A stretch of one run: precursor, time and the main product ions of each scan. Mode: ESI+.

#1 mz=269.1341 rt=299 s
strong (>30%): 269.1378
medium (5-30%): 95.0881 130.1243 131.9758 151.1469 171.0714 211.2028 215.1780 225.0681 225.1081 249.1309 251.1785 252.1115 267.1569

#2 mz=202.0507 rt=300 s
strong (>30%): 202.0524
medium (5-30%): 141.0885 184.1236 199.0367

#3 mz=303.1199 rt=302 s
strong (>30%): 303.1182
medium (5-30%): 105.0297 121.0976 145.0860 179.0997 191.0332 202.1053 217.0705 220.9955 249.0742 261.1012 265.2258
weak (<5%): 170.0887 267.1966

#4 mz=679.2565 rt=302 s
strong (>30%): 337.1006 365.1346
medium (5-30%): 338.1027 365.0513 366.1398
weak (<5%): 219.1400 335.1742 335.2209 353.2028 364.9197 634.3871 677.3012 677.3799

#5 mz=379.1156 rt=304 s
strong (>30%): 111.0772 123.0299 141.1266 181.0785 200.1475 214.1026 221.0397 235.1311 251.1205 332.2316 337.2145 351.1935 355.1807 377.1952

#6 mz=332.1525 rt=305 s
strong (>30%): 149.0607
medium (5-30%): 105.0333 137.1358 173.1312 178.9914 198.1065 250.1923 253.1594 265.1475 277.2046 283.0529 295.2174 296.2240 315.2211

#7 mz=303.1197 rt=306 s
strong (>30%): 303.1164
medium (5-30%): 81.0699 91.0275 105.0312 145.0699 158.0905 196.7988 210.0824 227.1171 263.1306 267.0389 267.1619 275.8576 301.1255

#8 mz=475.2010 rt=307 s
strong (>30%): 117.0925 149.0561 163.0340 163.0743 407.1848 415.1764 475.2068
medium (5-30%): 173.1325 193.0860 234.0830 241.1686 257.0775 341.0735 342.1183

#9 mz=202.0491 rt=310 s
strong (>30%): 202.0488
medium (5-30%): 112.1193 135.1154

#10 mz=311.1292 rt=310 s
strong (>30%): 309.1928 311.1253
medium (5-30%): 117.0911 142.9299 143.0143 176.0775 183.0945 264.2123 276.1787 293.2092 294.1952 295.2286 307.1071 309.1653

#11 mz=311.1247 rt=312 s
strong (>30%): 295.2212 309.2112 311.1270
medium (5-30%): 96.0909 96.8762 105.0383 107.0416 125.0921 135.1147 142.9375 166.1361 197.1155 277.2247 303.1850

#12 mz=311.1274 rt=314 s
strong (>30%): 311.1290
medium (5-30%): 95.0742 141.1324 173.1212 177.1187 197.1959 245.1946 247.1647 266.2115 275.2031 277.2187 292.1987 293.2067 295.2175

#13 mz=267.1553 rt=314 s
strong (>30%): 267.1555
medium (5-30%): 86.0572 95.0732 166.0908 169.1584 211.0250 211.0628 213.1366 220.1357 249.1161 249.1445 249.1832 265.1771 265.2377

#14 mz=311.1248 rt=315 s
strong (>30%): 295.2298 311.1290
medium (5-30%): 97.1070 105.0698 137.1363 142.9418 159.0975 189.1083 214.0359 239.1605 271.1491 294.2217 309.1697 309.1917

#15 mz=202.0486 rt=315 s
strong (>30%): 202.0517
medium (5-30%): 183.1373

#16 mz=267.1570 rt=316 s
strong (>30%): 267.1552
medium (5-30%): 111.0778 137.1291 139.0376 163.1436 199.0764 203.1537 207.0560 207.1719 211.0627 245.0358 245.0726 251.1236 251.2005

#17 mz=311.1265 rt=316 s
strong (>30%): 277.2090 295.2252 311.1255
medium (5-30%): 123.0429 151.0786 151.1108 163.0739 165.1234 208.1438 247.2001 251.1131 262.1775 267.0583 275.1959

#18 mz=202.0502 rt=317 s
strong (>30%): 202.0506
medium (5-30%): 85.0633 131.9831 179.0032

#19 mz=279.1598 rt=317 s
strong (>30%): 93.0726 109.0981 127.1150 128.1124 141.0716 165.1317 173.1323 175.1066 203.0399 219.0376 245.2189 263.2037 267.0900 277.2235

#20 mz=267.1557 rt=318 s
strong (>30%): 267.1553
medium (5-30%): 135.1210 163.1227 200.0245 210.9772 248.2576 265.1534
weak (<5%): 129.0548 163.0703 199.0973 211.0583 243.0862 249.1110 265.1823

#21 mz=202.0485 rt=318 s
strong (>30%): 202.0449
medium (5-30%): 183.0774 195.9884

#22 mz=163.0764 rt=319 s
strong (>30%): 105.0336 163.0774

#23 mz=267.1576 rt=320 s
strong (>30%): 267.1556
medium (5-30%): 85.1053 125.0889 177.1607 181.1269 183.1026 189.0763 213.0924 231.2145 249.1496 250.1982 263.0152 265.1485 265.1783

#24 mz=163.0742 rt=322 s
strong (>30%): 105.0302 163.0723

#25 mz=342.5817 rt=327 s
strong (>30%): 105.0338 149.0607 163.0749 283.0266
medium (5-30%): 106.0351 150.0642 164.0787 238.9981 281.0363 284.0274
weak (<5%): 182.9794 200.9758 265.0007 282.9864

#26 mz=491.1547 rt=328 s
strong (>30%): 334.0959
medium (5-30%): 105.0332 149.0601 160.9881 335.0971 371.0804 389.0942 475.1063
weak (<5%): 150.0628 179.0034 197.0095 267.0514 285.0626 476.1130

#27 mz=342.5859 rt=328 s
strong (>30%): 105.0355 149.0618 163.0746
medium (5-30%): 106.0415 148.9593 150.0698 164.0723 182.9710 238.9935 240.0072 283.0213 284.0243 286.0049 287.0224

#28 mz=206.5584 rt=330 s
strong (>30%): 105.0324
medium (5-30%): 106.0362 143.9952 160.9956 162.0043 178.9902 195.0485 197.0087 202.9958 203.0346

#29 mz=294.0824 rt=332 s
strong (>30%): 149.0558 167.0691 193.1651 277.2159 294.0820
medium (5-30%): 81.0747 135.0645 149.0259 173.1275 229.1236 235.1322 241.0411 247.2151 277.1753

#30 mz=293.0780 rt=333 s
strong (>30%): 293.0763
medium (5-30%): 149.0573 150.0531 163.1068 165.0421 171.1066 172.8429 187.1066 209.1225 275.1965 277.2148 291.0687 291.1640 291.2683

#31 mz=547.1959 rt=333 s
strong (>30%): 337.1018
medium (5-30%): 233.0780 338.1041
weak (<5%): 149.0620 221.1176 233.0419 234.0806 310.6640 337.0184 337.2440 545.1797 545.3305 545.3697

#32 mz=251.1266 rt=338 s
strong (>30%): 251.1254
medium (5-30%): 193.1424 197.0598 200.0669 217.1958
weak (<5%): 95.0869

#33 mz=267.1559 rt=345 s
strong (>30%): 267.1550
medium (5-30%): 160.9901 212.9695 213.1319 213.9705 216.1279 229.1978 233.1952 249.1539 250.1839 251.1893 262.1045
weak (<5%): 249.1317 249.1855

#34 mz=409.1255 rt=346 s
strong (>30%): 109.0988 111.0758 149.0564 183.1082 230.9664 280.0721 287.0419 295.2203 350.1768 351.0016 371.0956 387.0715 407.1377 407.2504

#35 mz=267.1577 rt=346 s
strong (>30%): 267.1556
medium (5-30%): 98.9842 109.0929 135.0728 191.1820 195.0667 205.1886 206.1326 211.1796 215.0331 221.1582 249.2043 251.1957 262.0180

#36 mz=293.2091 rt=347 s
strong (>30%): 253.1420 293.2055
medium (5-30%): 179.0753 179.1003 179.1408 187.0926 193.0961 193.1275 194.1231 230.2256 249.1670 275.2089 277.2024 291.1285

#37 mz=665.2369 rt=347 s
strong (>30%): 337.1038 338.1050 345.1774 351.1156 663.4297
medium (5-30%): 209.1126 265.1711 337.0483 339.1000 346.2098 350.1881 352.1229 663.2983 663.3466

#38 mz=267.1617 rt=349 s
strong (>30%): 98.9891 100.9914 123.1155 129.0875 139.0466 155.0206 155.0449 163.0310 171.1356 193.1152 211.1088 249.1708 251.2035 265.1401

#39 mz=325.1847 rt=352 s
strong (>30%): 138.9833 156.9927 213.0570 269.1172 270.1164 325.1839
medium (5-30%): 153.1342 158.0009 164.1145 214.0202 214.0545 247.2419 269.0801 323.2529

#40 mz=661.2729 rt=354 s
strong (>30%): 337.1044 347.1564
medium (5-30%): 105.0353 177.1236 227.1296 262.1192 291.0974 338.0822 338.1093 345.1732 348.1734 351.1257 487.2514 642.4055

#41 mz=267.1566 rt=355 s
strong (>30%): 267.1544
medium (5-30%): 111.1125 126.1333 155.0428 173.1226 209.0845 222.1479 251.2053
weak (<5%): 91.0449

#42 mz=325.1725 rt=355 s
strong (>30%): 97.0954 105.0361 123.0760 125.1035 129.0968 211.0776 215.1223 235.1863 279.2334 303.1458 305.2490 308.2616 313.0921 323.2135

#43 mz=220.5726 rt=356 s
strong (>30%): 105.0314
medium (5-30%): 108.9832 148.9892 161.1333 162.1082 196.9468 197.0182 200.9879 201.9886 203.0964 209.0276 212.9901 215.0268 216.0405

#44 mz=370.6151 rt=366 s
strong (>30%): 105.0333 163.0762
medium (5-30%): 164.0820 253.0171 311.0733 317.0160 368.1495
weak (<5%): 106.0375 109.0649 235.0062 251.0098 311.0468 334.0165 339.0106

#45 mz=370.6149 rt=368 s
strong (>30%): 105.0348 163.0764
medium (5-30%): 106.0320 164.0760 311.0520 368.1435
weak (<5%): 91.0581 93.0718 121.1043 163.0257 199.8917 259.0496 311.1849 353.2769

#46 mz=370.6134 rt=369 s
strong (>30%): 105.0345 163.0745
medium (5-30%): 105.0043 164.0791 253.0115 368.1528
weak (<5%): 97.0664 106.0186 106.0403 164.9692 234.2353 311.0674 335.2971 336.0120

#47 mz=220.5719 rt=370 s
strong (>30%): 105.0326 163.0691
medium (5-30%): 105.0079 146.9722 163.0491 163.1489 164.0741 190.9950 191.0628 213.9615 214.9511

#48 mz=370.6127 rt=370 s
strong (>30%): 105.0334 163.0761
medium (5-30%): 106.0397 159.0827 163.0411 164.0769 252.9761 253.0176 311.0391 312.0486 353.3111 368.1441
weak (<5%): 119.0094 165.0859

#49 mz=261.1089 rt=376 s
strong (>30%): 261.1078
weak (<5%): 105.0306 113.0996 165.1575 179.1886 180.1014 201.1870 235.2106 239.1056 243.1264 245.2186 250.9614 257.0435 259.0898

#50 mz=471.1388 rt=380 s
strong (>30%): 471.1392
medium (5-30%): 97.0895 105.0352 133.0824 149.0630 190.1073 227.1392 247.2048 251.0465 259.1198 261.1060 291.2335 452.3685 469.3514

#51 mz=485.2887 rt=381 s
strong (>30%): 89.0636 133.0895 165.0954 175.1020 178.1111 189.1271 199.1268 247.2113 295.2189 327.2123 331.1754 395.7331 469.3575 483.1891

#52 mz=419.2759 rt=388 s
strong (>30%): 419.2754
medium (5-30%): 163.0771
weak (<5%): 85.1071 105.0316 133.0865 173.0960 175.0770 177.1124 195.0442 215.0213 287.0621 293.1337 309.0314 329.3422

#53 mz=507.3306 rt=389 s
strong (>30%): 507.3304
medium (5-30%): 133.0852 183.2106 262.1106
weak (<5%): 85.1062 178.0996 184.1069 188.0944 201.1095 213.0811 233.0733 279.2310 505.2842 505.3277

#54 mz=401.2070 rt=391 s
strong (>30%): 163.0770 169.0136 271.0815 399.3068
medium (5-30%): 105.0373 187.0262 197.0068 215.0190 243.0826 271.0364 272.0713 289.0919 299.1464 345.1565

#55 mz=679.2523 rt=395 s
strong (>30%): 337.1035 365.1361
medium (5-30%): 338.1127 366.1400 677.4398
weak (<5%): 366.0874 367.1449 516.3787

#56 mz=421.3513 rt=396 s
strong (>30%): 239.1521 421.3452
medium (5-30%): 89.0625 113.1318 117.0938 133.0673 133.0908 135.0893 158.0956 166.0892 177.1169 239.1044 240.1501 419.2703

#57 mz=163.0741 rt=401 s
strong (>30%): 163.0734
medium (5-30%): 105.0330
weak (<5%): 105.0521

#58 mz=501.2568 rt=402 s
strong (>30%): 501.2552
medium (5-30%): 399.1979 401.2107 427.1746 445.1466 445.1984
weak (<5%): 133.0863 215.0461 343.1305 345.1310 371.1328 389.1411 446.2341 499.3531

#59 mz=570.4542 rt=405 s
strong (>30%): 570.4492
medium (5-30%): 177.1160 264.9803 272.2650 309.1961 315.2999 325.2036 327.1850 371.2277 509.3987 532.3641 553.4288 554.4193 568.4442

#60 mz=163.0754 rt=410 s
strong (>30%): 163.0748
medium (5-30%): 106.0366

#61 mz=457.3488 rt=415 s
strong (>30%): 457.3489
medium (5-30%): 105.0333 229.1608 247.1696 455.3176 455.3492
weak (<5%): 177.1268 187.1474 189.1096 191.1681 211.1165 233.1427 234.1607 251.0547

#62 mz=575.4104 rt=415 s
strong (>30%): 397.3459 575.4108
medium (5-30%): 337.0928 365.1375 398.3502
weak (<5%): 163.0688 233.0729 261.1139 338.1087 366.1297 397.2345 415.3488 416.3621 573.2141

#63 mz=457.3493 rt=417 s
strong (>30%): 457.3487
medium (5-30%): 149.0624 211.2064 229.2075 271.0652 340.2755
weak (<5%): 95.0841 117.0936 119.0843 121.0640 165.0921 186.1330 285.1027 389.1645

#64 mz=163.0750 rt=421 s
strong (>30%): 105.0309 163.0768

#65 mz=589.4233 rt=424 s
strong (>30%): 589.4290
medium (5-30%): 410.3524
weak (<5%): 133.0718 205.0591 255.1393 279.1133 283.1514 312.1560 409.2898 435.3630 523.2319 527.3633 586.2838 587.4871

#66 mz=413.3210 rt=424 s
strong (>30%): 411.3605 413.3160
medium (5-30%): 393.3295 394.3658 411.2838
weak (<5%): 99.0851 119.0790 163.0657 173.0980 211.1739 233.0917 239.1191 275.2592 287.2818

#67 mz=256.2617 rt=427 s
strong (>30%): 256.2601
medium (5-30%): 158.1252 163.1118 163.1508 185.1552 197.0247 219.2011 221.1223 237.2242 238.2233 239.1347
weak (<5%): 98.9492 109.0995 237.1998

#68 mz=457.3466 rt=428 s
strong (>30%): 457.3443
medium (5-30%): 325.2953 326.2822 439.3513
weak (<5%): 110.0948 177.0840 220.2054 245.2287 301.2495 325.2699 411.3309 437.3448 441.3288 455.3366

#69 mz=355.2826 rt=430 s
strong (>30%): 353.2682 355.2795
medium (5-30%): 123.1232 125.1292 139.1497 176.9903 234.0141 299.2709 336.2937 338.3342 349.3118
weak (<5%): 182.1086 339.2220 353.1888

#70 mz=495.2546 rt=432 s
strong (>30%): 495.2603
medium (5-30%): 327.0689 383.1347 439.1877 479.3517 493.2560 493.2989 493.3311
weak (<5%): 185.1206 243.1525 281.2346 283.1703 441.1329 493.1909

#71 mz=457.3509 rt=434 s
strong (>30%): 457.3518
medium (5-30%): 191.1784 207.0656 215.0142 253.0674 255.1986 271.0892 327.1473 395.3294 396.3414 439.3590 455.3237 455.3614
weak (<5%): 272.0856

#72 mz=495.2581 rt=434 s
strong (>30%): 493.3264 495.2571
medium (5-30%): 133.0619 169.0853 177.0848 213.1319 291.0480 383.1328 397.3009 435.3225 439.1918 439.2275 441.1959 446.3151

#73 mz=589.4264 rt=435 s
strong (>30%): 589.4266
medium (5-30%): 411.3604
weak (<5%): 91.0518 231.1726 261.0988 333.2767 365.1276 393.3312 412.2503 412.3643 413.3631 429.3649 587.3015 587.3890

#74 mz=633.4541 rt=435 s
strong (>30%): 633.4460
medium (5-30%): 631.4097
weak (<5%): 85.0325 105.0384 233.0702 261.1126 293.1649 293.2606 326.1888 337.0836 338.1012 459.3105 517.3533 617.4384

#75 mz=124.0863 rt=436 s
strong (>30%): 124.0874
medium (5-30%): 115.9648

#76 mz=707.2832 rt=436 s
strong (>30%): 365.1357
medium (5-30%): 233.0824 337.1077 366.1398 495.2537 705.4478
weak (<5%): 105.0270 333.2167 367.1420 495.1681 496.2281 496.2558 497.2475 692.4972

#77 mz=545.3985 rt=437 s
strong (>30%): 545.3975
medium (5-30%): 337.0981
weak (<5%): 117.0923 118.1026 173.1107 176.1339 200.1513 207.1416 233.0811 241.0913 247.1606 338.1097 339.1047 371.2050

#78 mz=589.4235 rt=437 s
strong (>30%): 589.4281
medium (5-30%): 411.3578
weak (<5%): 125.0577 166.1060 167.0580 173.0709 261.1681 349.3317 393.3531 396.2034 412.2892 412.3660 586.4704 587.2849

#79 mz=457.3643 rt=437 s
strong (>30%): 421.3500 439.3573 455.3537
medium (5-30%): 96.0908 133.0981 215.1742 233.1773 241.1955 395.2766 396.3670 413.3865 421.2818 422.3399 455.2379

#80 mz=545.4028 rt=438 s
strong (>30%): 545.4014
medium (5-30%): 233.0778 337.1063
weak (<5%): 223.0999 271.1221 307.2704 327.2251 336.8275 338.1008 339.1081 465.3118 466.3293 543.3102 543.3482

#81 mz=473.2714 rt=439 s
strong (>30%): 161.1336 261.1148 269.0685 299.2496 315.1545 317.1349 317.1627 412.3288 471.3439
medium (5-30%): 113.0271 204.0229 212.9958 259.0466 361.1516

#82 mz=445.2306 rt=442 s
strong (>30%): 443.3374 445.2323
medium (5-30%): 125.1236 143.0711 171.1194 203.1042 207.1778 211.1514 233.0798 315.0954 389.1738 425.3509 427.3269 443.2817

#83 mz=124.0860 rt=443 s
strong (>30%): 124.0901
medium (5-30%): 123.0962
weak (<5%): 124.2578

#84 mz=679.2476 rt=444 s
strong (>30%): 337.1036 365.1361
medium (5-30%): 338.1028 366.1006 366.1392
weak (<5%): 157.1217 321.2740 335.2229 365.0515 367.1270 409.2620 447.2910 677.3563 677.4116

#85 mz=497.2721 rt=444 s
strong (>30%): 497.2719
medium (5-30%): 227.1279 261.1147 267.1063 277.1131 277.1928 277.2162 295.2204 441.1807 441.2169 457.3393 495.2227 495.2549 495.3008

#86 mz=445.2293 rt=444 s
strong (>30%): 443.3361
medium (5-30%): 111.1125 161.1306 167.0696 179.0718 230.1699 233.0677 255.2398 259.0463 313.2421 315.0931 329.3223 343.1614 389.1605

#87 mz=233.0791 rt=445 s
strong (>30%): 233.0783
weak (<5%): 231.0353

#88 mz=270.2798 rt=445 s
strong (>30%): 270.2787
medium (5-30%): 97.0929 109.0812 121.1452 125.1009 149.1320 169.1057 209.2186 233.2249 234.1727
weak (<5%): 158.1476 187.1224 241.1900 251.2402

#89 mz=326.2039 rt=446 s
strong (>30%): 326.2028
medium (5-30%): 95.0790 97.0945 111.1159 133.0452 135.0975 145.0063 174.9866 233.2295 271.0171 289.1494 307.2545 309.2265 311.2916

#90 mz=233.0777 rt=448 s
strong (>30%): 233.0747
weak (<5%): 134.0742 231.2208

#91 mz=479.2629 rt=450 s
strong (>30%): 423.1843 424.1930
medium (5-30%): 109.0507 109.1060 201.0076 201.1676 247.1504 285.2578 367.1449 403.3399 439.3136 441.3259 459.3576 477.3244

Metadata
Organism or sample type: Homo sapiens
Mass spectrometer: maXis
Preparation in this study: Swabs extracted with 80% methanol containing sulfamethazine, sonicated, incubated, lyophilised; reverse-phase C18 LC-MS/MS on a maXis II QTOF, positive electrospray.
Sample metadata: clinical group: deceased; material: skin swab; extract: 80% methanol; method: reverse phase C18, positive ESI, maXis II; treatment: decomposition of donor body outdoors
Project: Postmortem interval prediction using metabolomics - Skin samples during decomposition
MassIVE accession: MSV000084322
